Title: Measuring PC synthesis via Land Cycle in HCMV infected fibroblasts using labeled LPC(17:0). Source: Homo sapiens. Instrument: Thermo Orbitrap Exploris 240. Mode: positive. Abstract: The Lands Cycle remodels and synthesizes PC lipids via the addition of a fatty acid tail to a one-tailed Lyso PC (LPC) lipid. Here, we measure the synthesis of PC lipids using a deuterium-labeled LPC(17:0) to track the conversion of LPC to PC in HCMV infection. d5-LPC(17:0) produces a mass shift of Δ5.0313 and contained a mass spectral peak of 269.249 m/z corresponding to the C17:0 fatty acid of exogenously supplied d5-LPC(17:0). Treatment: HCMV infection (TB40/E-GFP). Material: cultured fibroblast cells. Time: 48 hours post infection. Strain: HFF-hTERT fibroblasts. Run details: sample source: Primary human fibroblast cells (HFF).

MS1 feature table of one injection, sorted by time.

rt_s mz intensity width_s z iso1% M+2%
820 1006.951 1.3e5 5 1 71 -
820 1401.209 8.0e4 18 - - -
821 927.814 6.4e4 6 1 77 -
823 731.668 1.6e5 5 1 60 25
823 810.806 1.5e5 6 1 55 -
823 726.713 8.9e4 5 1 34 -
824 825.671 8.3e4 4 1 60 -
824 966.849 5.2e4 4 - - -
824 953.830 5.2e4 5 - - -
825 822.806 5.8e5 4 1 60 18
825 794.775 3.4e5 4 1 56 20
825 948.872 2.1e5 4 1 70 30
825 1492.377 1.7e5 3 1 110 60
825 808.790 1.6e5 4 1 49 -
825 780.742 1.4e5 4 1 42 -
825 1032.966 1.3e5 4 1 69 29
825 974.911 1.1e5 5 1 67 37
825 1059.006 8.7e4 6 1 73 43
825 1012.929 8.1e4 7 1 67 37
825 1402.213 7.1e4 6 1 114 101
825 828.759 5.7e4 4 1 46 -
825 773.657 2.0e5 5 1 58 19
825 1487.317 5.7e4 9 - - -
825 429.145 5.6e4 87 - - -
828 1020.990 1.7e5 6 1 82 29
828 942.851 7.7e4 8 - - -
829 936.896 2.6e5 5 1 63 29
829 941.850 6.5e4 4 - - -
830 778.744 5.5e5 6 1 54 -
830 862.838 4.5e5 6 1 68 21
830 783.699 3.8e5 6 1 51 16
830 848.822 9.9e4 6 1 70 -
830 820.791 6.7e4 6 1 45 -
831 805.755 5.6e4 5 1 81 -
831 967.866 2.0e5 6 1 83 26
831 1032.989 1.4e5 6 1 96 -
831 1004.958 6.8e4 6 1 82 -
831 546.360 6.3e4 95 - - -
832 938.868 9.7e4 5 1 74 33
832 854.775 1.5e5 4 1 59 24
832 859.730 6.3e4 5 1 74 -
834 993.882 1.8e5 6 1 70 -
834 1204.334 7.9e4 4 2 110 -
834 1030.974 6.8e4 9 1 69 -
835 988.926 6.4e5 6 1 76 31
835 1073.020 5.1e5 6 1 83 30
836 1059.006 1.1e5 6 1 62 -
836 1429.240 7.0e4 18 - - -
836 1202.833 5.5e4 3 2 152 -
836 995.888 5.3e4 4 - - -
837 1015.945 1.1e5 9 - - -
837 888.853 6.3e4 4 1 60 -
837 850.838 2.6e5 4 1 55 19
837 766.744 2.2e5 5 1 51 -
837 771.699 1.9e5 5 1 76 22
837 1099.036 1.3e5 6 1 79 -
837 804.759 8.1e4 4 1 66 -
839 1016.948 5.7e4 8 - - -
840 1014.942 1.6e5 7 - - -
841 1430.244 5.4e4 28 - - -
842 904.942 2.2e5 4 1 65 19
842 820.849 1.2e5 4 1 48 -
842 803.822 1.2e5 4 1 48 -
842 825.804 1.1e5 5 1 56 -
842 976.926 7.4e4 8 1 81 -
842 489.415 6.5e4 36 - - -
842 1004.994 5.5e4 4 1 81 -
842 924.875 5.1e4 3 - - -
843 1061.021 9.3e4 6 1 44 -
843 1240.345 5.3e4 4 2 146 -
844 950.889 7.6e4 4 1 85 -
844 1035.987 6.0e4 4 - - -
844 1431.252 5.3e4 18 1 88 -
847 1002.942 6.3e4 7 - - -
848 838.838 6.0e5 5 1 62 21
848 759.699 5.8e5 5 1 62 17
848 796.791 7.5e4 5 1 61 -
848 775.673 5.9e4 4 1 46 -
849 754.744 3.7e5 5 1 57 20
849 824.821 1.3e5 6 1 59 -
849 850.837 3.9e5 6 1 61 23
849 801.689 1.4e5 6 - - -
849 1548.440 8.8e4 4 - - -
849 763.731 6.6e4 10 - - -
849 1522.424 6.3e4 4 1 105 -
849 856.790 5.6e4 6 1 70 -
850 822.806 2.2e5 5 1 61 -
850 836.821 9.2e4 6 1 54 -
850 1544.488 6.4e4 3 - - -
850 853.701 6.2e4 4 1 61 -
850 1628.582 5.2e4 3 - - -
851 964.926 3.1e5 5 1 72 24
851 807.771 2.0e5 5 1 60 16
851 1049.020 2.8e5 6 1 73 24
851 1549.443 1.1e5 4 1 53 -
851 802.692 1.0e5 6 1 36 -
851 1035.004 6.9e4 4 1 80 -
852 969.882 7.2e4 5 1 98 41
853 1277.855 7.5e4 5 2 98 -
853 990.942 4.9e5 6 1 74 35
853 995.897 1.3e5 6 1 90 -
854 1075.036 4.3e5 6 1 74 40
854 1061.021 1.0e5 6 1 65 -
855 890.868 9.7e4 5 1 56 -
855 811.730 6.0e4 6 1 61 -
856 806.775 8.4e4 6 - - -
856 1016.958 2.6e5 7 1 68 34
856 1101.052 2.0e5 8 1 66 29
856 882.806 1.0e5 4 1 74 34
856 966.900 9.0e4 4 1 78 -
857 1021.913 9.2e4 5 1 67 -
860 1315.862 5.7e4 6 - - -
861 878.869 9.7e4 6 1 64 -
861 1042.974 6.1e4 7 1 77 -
862 799.731 9.8e4 5 1 50 -
863 794.775 9.1e4 6 1 58 -
866 932.973 1.1e5 5 1 53 -
866 848.879 6.2e4 5 1 54 -
868 1351.872 6.2e4 4 2 99 -
868 858.807 5.9e4 6 1 76 -
868 942.900 5.3e4 4 - - -
871 1281.052 1.5e5 4 1 96 53
871 992.958 1.5e5 4 1 84 38
871 1077.052 1.3e5 4 1 76 34
871 1365.147 7.1e4 4 1 132 -
872 868.876 1.8e5 5 - - -
872 825.825 5.7e4 4 - - -
872 1286.008 5.7e4 5 1 65 -
873 787.730 6.7e5 5 1 65 19
873 782.775 5.3e5 5 1 63 18
874 369.352 6.0e5 5 1 32 -
874 867.872 4.8e5 6 - - -
874 852.853 1.2e5 6 1 75 -
874 824.821 9.5e4 5 - - -
874 803.705 5.4e4 6 - - -
874 869.878 5.2e4 4 - - -
875 808.791 4.9e5 4 1 72 22
875 892.884 4.7e5 4 1 68 24
875 813.746 3.5e5 5 1 60 18
875 1018.973 1.7e5 4 1 68 31
875 1103.067 1.5e5 4 1 78 28
875 878.869 9.7e4 4 1 74 -
875 835.803 5.9e4 4 - - -
875 1389.880 5.3e4 5 - - -
875 850.838 5.3e4 4 1 70 -
875 884.822 5.3e4 4 - - -
877 1044.989 1.1e5 6 1 65 31
878 1129.083 6.3e4 6 - - -
880 834.806 5.8e4 5 - - -
883 565.567 5.3e4 8 - - -
885 860.823 6.0e4 6 1 53 -
885 1263.187 6.9e4 4 1 100 66
896 1047.005 5.7e4 6 - - -
896 1073.021 5.4e4 6 1 59 -
897 894.900 8.4e4 4 1 80 -
897 815.762 6.2e4 4 1 63 -
897 810.806 5.6e4 4 - - -
897 920.915 2.0e5 4 1 67 32
897 836.822 1.7e5 5 - - -
897 837.825 1.5e5 4 1 28 -
897 841.777 1.3e5 4 1 66 -
897 369.352 8.8e4 6 - - -
902 862.838 5.4e4 4 - - -
904 954.848 5.3e4 8 - - -
909 981.868 1.4e5 3 - - -
909 576.417 5.6e4 6 - - -
912 1331.250 1.2e5 4 1 105 69
919 948.947 1.0e5 4 1 66 -
919 864.853 9.9e4 4 1 58 -
919 665.569 5.4e4 8 - - -
920 869.809 5.8e4 4 1 74 -
929 620.494 1.0e5 529 - - -
935 1399.312 7.2e4 4 1 83 -
942 503.414 5.2e4 10 - - -
946 441.298 9.6e4 317 - - -
955 957.867 9.9e4 9 - - -
956 521.439 1.1e5 8 - - -
956 613.515 5.2e4 38 - - -
958 366.373 8.1e4 99 - - -
958 989.929 5.6e4 14 - - -
967 520.436 2.4e5 290 - - -
967 494.411 1.8e5 8 - - -
967 497.382 1.1e5 206 - - -
967 573.492 5.2e4 9 - - -
968 601.523 1.2e5 38 - - -
968 415.212 6.0e4 16 - - -
969 430.914 5.5e4 130 - - -
977 559.494 6.6e4 62 - - -
980 558.422 9.4e4 23 - - -
980 658.410 7.0e4 42 - - -
980 751.562 5.8e4 6 - - -
995 611.413 5.9e4 16 - - -
996 465.377 5.3e4 45 - - -
997 226.952 5.1e4 90 - - -
1003 970.879 5.7e4 4 - - -
1003 895.758 5.2e4 23 - - -
1003 978.849 5.2e4 31 - - -
1004 755.695 1.7e5 166 - - -
1007 754.692 3.1e5 308 - - -
1007 782.723 1.7e5 202 - - -
1007 586.453 1.5e5 484 - - -
1007 961.898 1.3e5 6 - - -
1007 750.559 1.2e5 8 - - -
1007 700.635 1.1e5 244 - - -
1007 959.883 9.6e4 7 - - -
1007 988.923 8.0e4 6 - - -
1007 906.847 5.3e4 6 - - -
1007 972.895 5.2e4 11 - - -
1010 713.648 6.7e4 26 - - -
1011 419.243 1.5e5 266 1 18 -
1018 536.400 1.1e5 217 - - -
1018 726.370 5.8e4 24 - - -
1022 507.366 7.2e4 77 1 31 -
1024 665.308 7.3e4 50 1 42 -
1024 428.279 5.8e4 12 - - -
1026 382.171 1.8e5 406 - - -
1028 453.225 2.0e5 425 - - -
1033 657.586 1.5e5 142 - - -
1033 484.384 1.5e5 435 - - -
1033 768.708 5.5e4 9 - - -
1033 978.848 5.3e4 10 1 56 -
1036 644.573 1.7e5 299 - - -
1036 616.542 1.5e5 259 - - -
1036 214.217 7.0e4 91 - - -
1036 400.181 5.5e5 443 - - -
1045 538.163 6.0e4 26 - - -
1048 359.205 2.2e5 638 - - -
1048 569.367 1.9e5 386 - - -
1048 725.366 9.9e4 379 - - -
1048 225.196 8.3e4 340 - - -
1048 959.883 8.1e4 11 - - -
1048 810.755 8.1e4 10 1 67 -
1048 517.220 7.8e4 290 - - -
1048 465.268 5.1e4 64 - - -
1048 933.868 5.7e4 5 - - -
1048 499.183 5.4e4 42 - - -
1049 484.155 1.5e5 227 - - -
1050 395.226 2.8e5 571 - - -
1052 906.259 6.1e4 42 - - -
1053 438.275 5.2e4 21 - - -
1057 526.202 8.0e4 81 - - -
1057 720.411 5.9e4 102 - - -
1058 302.305 5.2e4 10 - - -
1060 457.136 1.1e5 185 - - -
1060 412.189 5.4e4 138 - - -
1064 464.264 1.6e5 382 - - -
1064 683.319 1.4e5 352 1 52 -
1065 484.269 4.7e5 606 - - -
1065 460.306 2.8e5 405 - - -
1065 506.348 9.8e4 144 - - -
1065 413.193 5.5e4 55 - - -
1065 478.316 6.4e5 472 - - -
1065 257.267 5.1e5 834 - - -
1065 418.259 5.0e5 635 - - -
1065 568.363 5.0e5 391 - - -
1065 502.353 4.1e5 406 - - -
1065 727.664 2.5e5 420 1 30 -
1065 562.410 2.5e5 237 - - -
1065 550.352 2.4e5 125 - - -
1065 521.367 1.9e5 352 - - -
1065 672.605 1.8e5 163 1 17 -
1065 448.269 1.4e5 477 - - -
1065 712.645 1.4e5 86 - - -
1065 405.210 9.4e4 304 - - -
1065 506.311 8.3e4 199 - - -
1065 905.835 5.3e4 22 - - -
1065 509.212 5.1e4 118 - - -
1068 417.144 7.7e4 157 - - -
1068 404.207 3.0e5 566 - - -
1070 431.243 6.5e4 74 - - -
1070 469.220 1.8e5 428 - - -
1070 377.196 9.6e4 244 - - -
1070 466.145 5.7e4 65 - - -
1074 642.342 6.1e4 20 - - -
1075 274.274 1.2e5 576 - - -
1075 437.273 2.2e5 569 - - -
1075 596.358 6.1e4 7 - - -
1076 520.363 5.4e5 406 - - -
1076 526.316 1.9e5 523 - - -
1076 548.358 1.1e5 223 - - -
1076 532.363 8.5e4 105 1 34 -
1076 551.356 7.7e4 57 - - -
1077 210.121 6.8e4 56 - - -
1082 479.320 1.9e5 461 - - -
1085 563.413 8.9e4 83 - - -
1086 527.320 7.3e4 148 - - -
1086 461.309 1.1e5 92 - - -
1089 512.264 5.9e4 77 - - -
1089 209.117 4.3e5 685 - - -
1099 610.410 1.4e5 265 - - -
1099 783.727 1.0e5 12 - - -
1101 488.301 1.3e5 384 - - -
1101 488.337 1.0e5 187 - - -
1101 554.348 8.8e4 91 - - -
1102 443.299 6.6e4 19 - - -
1103 685.617 1.2e5 11 1 22 -
1103 357.318 7.7e4 137 - - -
1104 662.608 7.2e4 113 - - -
1107 209.201 8.5e4 235 - - -
1111 740.676 8.4e4 97 - - -
1116 480.396 5.5e4 6 - - -
1116 630.558 5.2e4 8 - - -
1118 251.164 1.1e5 256 - - -
1118 442.295 1.6e5 307 - - -
1118 401.184 9.1e4 316 - - -
1119 200.201 5.4e4 66 - - -
1122 422.217 1.9e5 538 - - -
1122 430.259 5.4e4 103 - - -
1133 443.231 6.0e4 336 - - -
1134 485.273 1.7e5 447 - - -
1137 570.457 5.4e4 13 - - -
1140 212.201 8.9e4 355 - - -
1143 360.324 6.0e4 4 - - -
1146 499.403 5.2e4 17 - - -
1149 335.279 6.9e4 108 - - -
1150 410.348 7.8e4 314 - - -
1150 454.228 5.8e4 26 - - -
1154 585.484 5.4e4 3 - - -
1169 381.167 6.6e5 501 - - -
1169 442.228 3.3e5 463 - - -
1169 258.270 5.9e4 25 - - -
1184 934.879 6.8e4 6 - - -
1184 441.189 6.8e4 95 - - -
1195 591.459 3.7e5 552 - - -
1203 564.432 1.5e5 559 - - -
1204 532.448 5.9e4 10 - - -
1205 426.343 6.4e4 25 - - -
1205 483.272 3.4e5 476 - - -
1212 471.214 2.3e5 398 - - -
1212 565.567 5.1e4 8 - - -
1220 449.155 5.8e4 16 - - -
1224 619.491 2.4e5 574 - - -
1224 409.162 1.8e5 495 - - -
1225 399.366 7.1e4 37 - - -
1225 424.217 1.4e5 460 1 17 -
1225 472.217 7.8e4 294 - - -
1226 489.225 6.5e5 467 1 34 -
1226 467.165 1.2e5 369 - - -
1226 380.352 6.6e4 50 - - -
1227 535.153 8.4e4 214 - - -
1227 353.266 5.9e4 137 - - -
1234 464.373 1.5e5 229 1 35 -
1234 958.878 1.2e5 6 - - -
1234 750.559 1.2e5 5 1 49 -
1234 934.879 7.8e4 5 - - -
1236 420.345 7.3e4 191 - - -
1241 363.157 1.3e5 511 - - -
1241 358.368 1.1e5 377 - - -
1241 932.864 7.7e4 5 - - -
1241 678.364 5.9e4 7 - - -
1241 423.214 4.8e5 547 - - -
1241 470.223 5.6e4 47 - - -
1242 628.551 5.1e5 309 1 37 -
1242 656.582 4.1e5 410 - - -
1242 600.520 3.5e5 360 - - -
1242 684.614 2.7e5 90 - - -
1242 279.159 1.8e5 658 - - -
1242 572.488 1.8e5 81 - - -
1242 503.356 1.6e5 307 1 22 -
1242 440.358 1.2e5 394 1 22 -
1242 506.420 8.9e4 9 1 30 -
1242 470.369 8.3e4 12 - - -
1242 529.414 6.1e4 78 - - -
1244 675.554 8.3e4 58 - - -
1247 474.071 7.9e4 182 1 29 -
1254 445.269 7.4e4 9 - - -
1255 427.173 3.6e5 425 1 29 -
1258 772.274 5.8e4 45 - - -
1259 285.154 5.6e4 88 - - -
1266 306.277 8.7e4 234 - - -
1271 450.358 3.0e5 410 1 36 -
1271 514.395 9.5e4 284 - - -
1271 381.298 8.4e4 351 - - -
1273 592.463 1.6e5 487 - - -
1275 543.430 5.4e4 43 - - -
1275 531.272 1.3e5 374 - - -
1286 526.431 6.3e4 24 - - -
1290 410.166 5.8e4 40 - - -
1290 563.428 4.1e5 573 - - -
1292 491.231 5.2e4 30 - - -
1297 908.259 5.5e4 8 - - -
1299 414.270 2.1e5 556 - - -
1299 516.332 1.0e5 383 - - -
1299 228.232 5.6e4 48 - - -
1305 535.397 2.9e5 576 - - -
1305 703.585 5.4e4 14 - - -
1305 454.374 1.0e5 270 - - -
1306 572.437 1.8e5 379 - - -
1306 528.411 1.8e5 497 - - -
1306 542.426 1.5e5 497 - - -
1306 498.400 1.4e5 413 - - -
1306 616.463 1.4e5 457 1 40 -
1306 630.479 1.2e5 25 - - -
1306 674.505 1.2e5 100 - - -
1306 660.489 1.1e5 306 - - -
1306 750.559 9.7e4 10 - - -
1306 435.322 8.8e4 14 - - -
1306 718.531 7.1e4 11 - - -
1306 660.353 6.6e4 6 - - -
1306 587.456 6.3e4 8 - - -
